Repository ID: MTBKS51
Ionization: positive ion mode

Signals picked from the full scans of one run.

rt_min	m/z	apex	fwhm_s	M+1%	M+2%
15.87	571.472	1.4e2	6	-	-
15.87	603.523	1.3e2	5	-	-
15.87	559.466	1.2e2	3	-	-
15.87	565.531	1.1e2	7	-	-
15.87	575.511	9.7e1	6	-	-
15.87	656.554	9.7e1	6	-	-
15.87	651.588	8.8e1	4	-	-
15.87	641.523	7.1e1	5	-	-
15.87	605.566	7.1e1	3	-	-
15.87	426.392	5.4e1	5	-	-
15.87	541.549	4.1e1	3	-	-
15.88	573.465	1.5e2	7	-	-
15.88	569.476	1.5e2	7	-	-
15.88	447.354	1.4e2	11	-	-
15.88	435.359	1.4e2	6	-	-
15.88	557.454	1.3e2	22	-	-
15.88	499.393	1.0e2	15	-	-
15.88	410.917	7.6e1	8	-	-
15.88	688.650	5.2e1	5	-	-
15.88	528.534	4.1e1	10	-	-
15.88	339.268	4.1e1	8	-	-
15.88	215.122	3.7e1	6	-	-
15.89	509.465	1.5e2	26	-	-
15.89	546.475	1.4e2	10	-	-
15.89	518.450	1.1e2	7	-	-
15.89	613.511	1.1e2	7	-	-
15.89	558.483	1.1e2	9	-	-
15.89	583.480	1.0e2	7	-	-
15.89	622.604	9.8e1	5	-	-
15.89	598.495	8.8e1	6	-	-
15.89	471.363	8.8e1	5	-	-
15.89	686.637	6.2e1	4	-	-
15.89	446.339	6.1e1	9	-	-
15.90	602.545	1.3e2	6	-	-
15.90	353.280	8.0e1	33	-	-
15.90	672.533	7.9e1	4	-	-
15.90	409.349	7.6e1	9	-	-
15.90	666.583	7.3e1	4	-	-
15.90	747.578	6.1e1	13	-	-
15.90	399.356	3.8e1	4	-	-
15.91	547.476	1.6e2	22	-	-
15.91	485.375	1.6e2	36	-	-
15.91	451.382	1.3e2	8	-	-
15.91	671.559	7.4e1	6	-	-
15.91	397.331	7.1e1	16	-	-
15.91	554.438	6.7e1	7	-	-
15.91	389.281	4.7e1	8	-	-
15.91	385.340	3.7e1	5	-	-
15.91	658.502	1.4e2	6	-	-
15.91	615.502	1.3e2	7	-	-
15.91	561.497	1.3e2	6	-	-
15.91	589.517	1.2e2	6	-	-
15.91	702.531	1.1e2	15	-	-
15.91	391.284	9.2e1	11	-	-
15.91	569.461	8.9e1	4	-	-
15.91	640.566	7.9e1	5	-	-
15.91	500.394	6.1e1	9	-	-
15.91	355.283	5.5e1	6	-	-
15.91	556.573	4.3e1	4	-	-
15.91	359.226	3.9e1	4	-	-
15.92	513.415	1.3e2	10	-	-
15.92	433.339	1.2e2	32	-	-
15.92	554.548	1.1e2	5	-	-
15.92	526.526	1.0e2	15	-	-
15.92	662.624	1.0e2	4	-	-
15.92	516.428	9.7e1	7	-	-
15.92	436.362	9.3e1	11	-	-
15.92	687.543	6.4e1	3	-	-
15.92	717.557	5.4e1	4	-	-
15.92	527.520	4.8e1	5	-	-
15.93	493.434	1.6e2	17	-	-
15.93	549.498	1.5e2	7	-	-
15.93	586.484	1.4e2	4	-	-
15.93	543.439	1.4e2	6	-	-
15.93	512.404	1.2e2	6	-	-
15.93	379.296	1.0e2	10	-	-
15.93	498.493	8.8e1	3	-	-
15.93	714.586	8.4e1	14	-	-
15.93	712.602	7.7e1	5	-	-
15.93	541.536	5.4e1	3	-	-
15.94	574.514	1.4e2	23	-	-
15.94	606.566	1.4e2	9	-	-
15.94	648.628	7.6e1	4	-	-
15.94	674.629	7.4e1	11	-	-
15.94	415.298	6.9e1	11	-	-
15.94	429.315	6.5e1	6	-	-
15.94	460.353	5.8e1	5	-	-
15.94	707.481	5.7e1	11	-	-
15.94	413.366	4.9e1	3	-	-
15.94	282.271	4.6e1	15	-	-
15.94	672.638	3.9e1	4	-	-
15.94	395.335	3.8e1	4	-	-
15.94	322.290	3.7e1	9	-	-
15.95	507.451	1.4e2	5	-	-
15.95	498.392	1.3e2	14	-	-
15.95	634.593	1.2e2	7	-	-
15.95	609.497	7.1e1	6	-	-
15.95	467.327	5.0e1	6	-	-
15.95	402.281	4.3e1	24	-	-
15.95	514.525	3.8e1	6	-	-
15.96	533.464	1.5e2	8	-	-
15.96	542.429	1.4e2	32	-	-
15.96	587.486	1.3e2	9	-	-
15.96	443.337	1.1e2	5	-	-
15.96	611.518	1.1e2	3	-	-
15.96	575.516	9.7e1	3	-	-
15.96	539.522	9.3e1	6	-	-
15.96	409.343	8.0e1	10	-	-
15.96	367.305	5.3e1	5	-	-
15.97	546.484	1.3e2	4	-	-
15.97	628.525	1.3e2	8	-	-
15.97	424.354	1.2e2	4	-	-
15.97	459.345	1.2e2	3	-	-
15.97	504.426	1.1e2	27	-	-
15.97	363.265	9.3e1	11	-	-
15.97	698.590	8.4e1	12	-	-
15.97	143.957	7.4e1	4	-	-
15.97	474.384	6.9e1	9	-	-
15.97	663.468	5.7e1	6	-	-
15.97	413.266	4.8e1	7	-	-
15.97	962.741	4.1e1	7	-	-
15.97	580.553	1.6e2	4	-	-
15.97	523.486	1.4e2	5	-	-
15.97	583.498	1.2e2	7	-	-
15.97	568.554	1.2e2	4	-	-
15.97	335.275	1.1e2	4	-	-
15.97	511.481	1.0e2	25	-	-
15.97	582.573	1.0e2	8	-	-
15.97	684.588	8.5e1	4	-	-
15.97	713.605	5.4e1	7	-	-
15.97	336.297	5.3e1	4	-	-
15.97	711.582	4.5e1	3	-	-
15.98	560.499	1.4e2	35	-	-
15.98	518.444	1.2e2	11	-	-
15.98	618.570	1.1e2	7	-	-
15.98	478.418	1.1e2	41	-	-
15.98	567.545	9.3e1	8	-	-
15.98	273.165	6.1e1	5	-	-
15.98	760.569	4.1e1	17	-	-
15.98	732.547	3.9e1	3	-	-
15.98	368.305	3.9e1	5	-	-
15.99	551.498	1.6e2	4	-	-
15.99	603.519	1.3e2	4	-	-
15.99	452.395	1.2e2	13	-	-
15.99	498.486	1.0e2	6	-	-
15.99	597.490	9.5e1	5	-	-
15.99	471.359	8.5e1	6	-	-
15.99	650.635	8.4e1	8	-	-
15.99	457.338	7.7e1	4	-	-
15.99	284.907	5.7e1	17	-	-
15.99	420.337	4.4e1	5	-	-
16.00	534.485	1.6e2	9	-	-
16.00	475.386	1.6e2	7	-	-
16.00	453.396	1.4e2	31	-	-
16.00	466.405	1.2e2	17	-	-
16.00	335.269	1.1e2	8	-	-
16.00	365.278	9.2e1	7	-	-
16.00	644.498	8.2e1	5	-	-
16.00	581.564	7.9e1	4	-	-
16.00	469.434	7.7e1	4	-	-
16.00	407.325	6.9e1	19	-	-
16.00	678.661	6.6e1	8	-	-
16.00	313.236	6.4e1	5	-	-
16.00	186.976	6.1e1	12	-	-
16.00	149.020	5.7e1	6	-	-
16.00	716.540	5.6e1	18	-	-
16.00	375.261	4.9e1	10	-	-
16.00	432.338	3.9e1	4	-	-
16.01	540.528	1.3e2	9	-	-
16.01	602.539	1.2e2	4	-	-
16.01	616.469	1.0e2	7	-	-
16.01	593.468	8.4e1	9	-	-
16.01	243.882	7.5e1	7	-	-
16.01	712.602	6.8e1	7	-	-
16.01	422.360	6.8e1	6	-	-
16.01	542.552	4.4e1	9	-	-
16.01	395.327	4.3e1	4	-	-
16.01	385.285	4.0e1	4	-	-
16.02	594.566	1.5e2	10	-	-
16.02	612.518	1.2e2	22	-	-
16.02	530.438	1.1e2	9	-	-
16.02	525.503	1.0e2	7	-	-
16.02	476.398	9.2e1	11	-	-
16.02	516.422	8.9e1	8	-	-
16.02	569.576	5.2e1	4	-	-
16.02	515.416	1.5e2	57	-	-
16.02	591.513	1.5e2	4	-	-
16.02	645.548	1.2e2	4	-	-
16.02	488.392	8.5e1	8	-	-
16.02	511.389	7.8e1	19	-	-
16.02	469.349	6.4e1	8	-	-
16.02	623.283	5.1e1	8	-	-
16.03	509.454	1.5e2	4	-	-
16.03	556.447	1.4e2	13	-	-
16.03	523.479	1.4e2	4	-	-
16.03	598.506	1.2e2	8	-	-
16.03	629.513	1.1e2	6	-	-
16.03	464.392	9.6e1	5	-	-
16.03	228.192	8.9e1	8	-	-
16.03	699.571	8.0e1	5	-	-
16.03	460.357	6.7e1	4	-	-
16.03	697.586	6.1e1	6	-	-
16.03	660.630	5.7e1	7	-	-
16.03	731.568	5.2e1	7	-	-
16.03	413.372	4.8e1	6	-	-
16.04	498.390	1.4e2	14	-	-
16.04	554.547	1.3e2	11	-	-
16.04	481.434	1.3e2	11	-	-
16.04	746.553	8.6e1	20	-	-
16.04	512.508	8.6e1	7	38	-
16.04	431.328	7.9e1	15	-	-
16.04	291.249	6.9e1	23	-	-
16.04	275.269	4.7e1	7	-	-
16.04	756.614	4.3e1	3	-	-
16.04	405.313	4.2e1	5	-	-
16.05	310.810	1.4e2	5	-	-
16.05	437.368	1.4e2	41	-	-
16.05	584.485	1.4e2	9	-	-
16.05	606.575	1.3e2	8	-	-
16.05	421.344	1.3e2	4	-	-
16.05	588.527	1.3e2	17	-	-
16.05	622.593	1.2e2	5	-	-
16.05	643.524	1.1e2	6	-	-
16.05	670.564	1.0e2	11	-	-
16.05	443.333	9.6e1	7	-	-
16.05	419.323	9.4e1	7	-	-
16.05	685.547	9.2e1	4	-	-
16.05	200.163	7.0e1	4	-	-
16.05	500.393	6.8e1	6	-	-
16.05	661.459	6.5e1	6	-	-
16.05	371.273	6.1e1	9	-	-
16.05	492.261	5.9e1	6	-	-
16.05	674.651	5.9e1	9	-	-
16.05	149.021	5.4e1	10	-	-
16.05	695.564	5.4e1	5	-	-
16.05	677.641	4.9e1	7	-	-
16.05	729.609	4.7e1	5	-	-
16.06	615.501	1.6e2	5	-	-
16.06	558.474	1.2e2	9	-	-
16.06	631.517	1.2e2	7	-	-
16.06	568.560	1.1e2	7	-	-
16.06	439.380	1.1e2	26	-	-
16.06	526.524	8.9e1	6	-	-
16.06	699.584	7.9e1	5	-	-
16.06	380.317	6.4e1	4	-	-
16.06	638.549	5.4e1	5	-	-
16.06	542.563	3.9e1	6	-	-
16.07	592.551	1.5e2	4	-	-
16.07	512.408	1.4e2	6	-	-
16.07	681.444	9.5e1	7	43	-
16.07	684.585	8.4e1	5	-	-
16.07	725.581	5.6e1	5	-	-
16.07	243.881	5.4e1	19	-	-
16.07	678.245	4.1e1	19	-	-
16.08	535.485	1.4e2	3	-	-
16.08	467.416	1.4e2	36	-	-
16.08	480.420	1.3e2	11	-	-
16.08	433.342	1.2e2	13	-	-
16.08	747.560	7.7e1	11	50	-
16.08	704.681	5.1e1	5	-	-
16.08	520.459	1.4e2	4	-	-
16.08	555.445	1.3e2	15	-	-
16.08	495.451	1.3e2	5	-	-
16.08	553.413	1.2e2	4	-	-
16.08	595.484	9.2e1	8	-	-
16.08	700.557	6.8e1	3	-	-
16.08	568.464	6.7e1	4	-	-
16.08	481.335	4.9e1	9	-	-
16.09	423.349	1.6e2	53	-	-
16.09	604.556	1.5e2	19	-	-
16.09	574.502	1.4e2	5	-	-
16.09	553.533	9.1e1	14	-	-
16.09	363.273	8.3e1	6	-	-
16.09	676.651	7.8e1	8	-	-
16.09	446.336	7.3e1	10	-	-
16.09	394.335	7.0e1	16	-	-
16.09	639.529	6.8e1	2	-	-
16.09	647.627	5.9e1	4	-	-
16.09	393.313	5.8e1	4	-	-
16.09	415.290	5.8e1	3	-	-
16.09	383.316	4.3e1	5	-	-
16.10	615.491	1.4e2	6	-	-
16.10	603.514	1.4e2	6	-	-
16.10	525.495	1.2e2	9	-	-
16.10	681.433	1.0e2	5	-	-
16.10	464.397	8.7e1	4	-	-
16.10	427.382	8.4e1	6	-	-
16.10	365.281	8.2e1	14	-	-
16.10	355.284	6.5e1	6	-	-
16.10	704.531	6.0e1	12	-	-
16.10	728.562	4.9e1	5	-	-
16.10	456.439	4.9e1	6	-	-
16.11	468.399	1.6e2	3	-	-
16.11	543.442	1.5e2	24	-	-
16.11	523.469	1.5e2	6	-	-
16.11	571.465	1.5e2	28	-	-
16.11	449.371	1.5e2	13	-	-
16.11	473.364	1.4e2	41	-	-
16.11	499.387	1.3e2	21	-	-
16.11	541.433	1.3e2	25	-	-
16.11	421.342	1.2e2	66	-	-
16.11	492.432	1.2e2	16	-	-
16.11	569.464	1.2e2	3	-	-
16.11	478.409	1.2e2	5	-	-
16.11	425.364	1.1e2	28	-	-
16.11	656.544	1.1e2	6	-	-
16.11	622.602	1.1e2	4	-	-
16.11	635.583	9.7e1	4	-	-
16.11	539.519	8.8e1	4	-	-
16.11	474.376	7.6e1	30	-	-
16.11	674.492	5.2e1	5	-	-
16.11	747.553	4.7e1	4	-	-
16.12	447.355	1.5e2	20	-	-
16.12	574.513	1.2e2	9	-	-
16.12	512.398	1.1e2	8	-	-
16.12	366.310	1.0e2	25	-	-
16.12	498.487	8.1e1	5	-	-
16.12	660.493	7.7e1	4	-	-
16.12	313.235	6.6e1	6	-	-
16.12	341.280	4.4e1	8	-	-
16.12	327.253	4.3e1	3	-	-
16.12	413.268	4.0e1	6	-	-
16.13	545.449	1.5e2	3	-	-
16.13	540.530	1.0e2	4	-	-
16.13	469.426	9.4e1	4	-	-
16.13	409.346	8.5e1	11	-	-
16.13	273.164	7.6e1	11	-	-
16.13	408.348	7.4e1	10	-	-
16.13	422.360	6.9e1	3	-	-
16.13	217.102	6.1e1	27	-	-
16.13	719.533	5.8e1	7	-	-
16.13	569.572	4.3e1	4	-	-
16.13	426.384	1.2e2	16	-	-
16.13	653.519	6.4e1	6	-	-
16.14	524.501	1.5e2	4	-	-
16.14	459.349	1.5e2	22	-	-
16.14	480.428	1.4e2	11	-	-
16.14	539.505	1.3e2	9	-	-
16.14	410.340	1.3e2	5	-	-
16.14	555.453	1.2e2	4	-	-
16.14	629.519	1.0e2	3	-	-
16.14	483.451	1.0e2	13	-	-
16.14	367.304	8.1e1	7	-	-
16.14	488.385	8.1e1	3	-	-
16.14	470.440	8.0e1	7	-	-
16.14	429.311	7.6e1	9	-	-
16.14	407.324	7.1e1	11	-	-
16.14	353.285	6.9e1	14	-	-
16.14	182.960	4.7e1	18	-	-
16.15	357.255	1.2e2	11	-	-
16.15	335.273	1.2e2	30	-	-
16.15	598.497	1.1e2	2	-	-
16.15	568.476	1.0e2	5	-	-
16.15	634.606	1.0e2	11	-	-
16.15	636.625	9.7e1	12	-	-
16.15	640.541	8.0e1	4	-	-
16.15	701.563	7.9e1	8	-	-
16.15	341.272	4.9e1	6	-	-
16.15	663.653	4.4e1	5	-	-
16.15	405.310	4.1e1	4	-	-
16.16	589.502	1.4e2	5	-	-
16.16	556.449	1.4e2	10	-	-
16.16	577.523	1.3e2	6	-	-
16.16	516.434	9.2e1	3	-	-
16.16	684.575	7.6e1	3	-	-
16.16	725.581	6.2e1	5	-	-
16.16	398.354	4.8e1	5	-	-
16.16	795.531	4.1e1	9	-	-
16.17	453.396	1.4e2	10	-	-
16.17	380.320	9.8e1	12	-	-
16.17	497.465	9.7e1	13	-	-
16.17	616.565	9.6e1	8	-	-
16.17	655.544	9.5e1	25	-	-
16.17	464.394	8.8e1	4	-	-
16.17	448.368	8.6e1	31	-	-
16.17	638.646	8.1e1	3	-	-
16.17	422.355	8.0e1	7	-	-
16.17	714.568	7.9e1	6	-	-
16.17	703.530	7.4e1	6	-	-
16.17	712.608	7.3e1	4	-	-
16.17	500.398	6.2e1	5	-	-
16.17	412.369	5.1e1	5	-	-
16.17	740.634	4.9e1	4	-	-
16.17	791.580	4.2e1	5	-	-
16.18	514.412	7.7e1	10	-	-
16.18	652.540	6.3e1	6	-	-
16.19	591.507	1.6e2	5	-	-
16.19	546.471	1.4e2	9	-	-
16.19	565.534	1.1e2	3	-	-
16.19	530.444	9.9e1	5	-	-
16.19	377.289	9.7e1	10	-	-
16.19	526.523	8.9e1	13	-	-
16.19	512.499	8.3e1	6	-	-
16.19	567.449	8.1e1	4	-	-
16.19	652.654	6.7e1	6	-	-
16.19	662.638	6.6e1	5	-	-
16.19	666.573	6.1e1	4	-	-
16.19	690.685	5.6e1	5	-	-
16.19	534.482	1.4e2	10	-	-
16.19	546.479	1.4e2	16	-	-
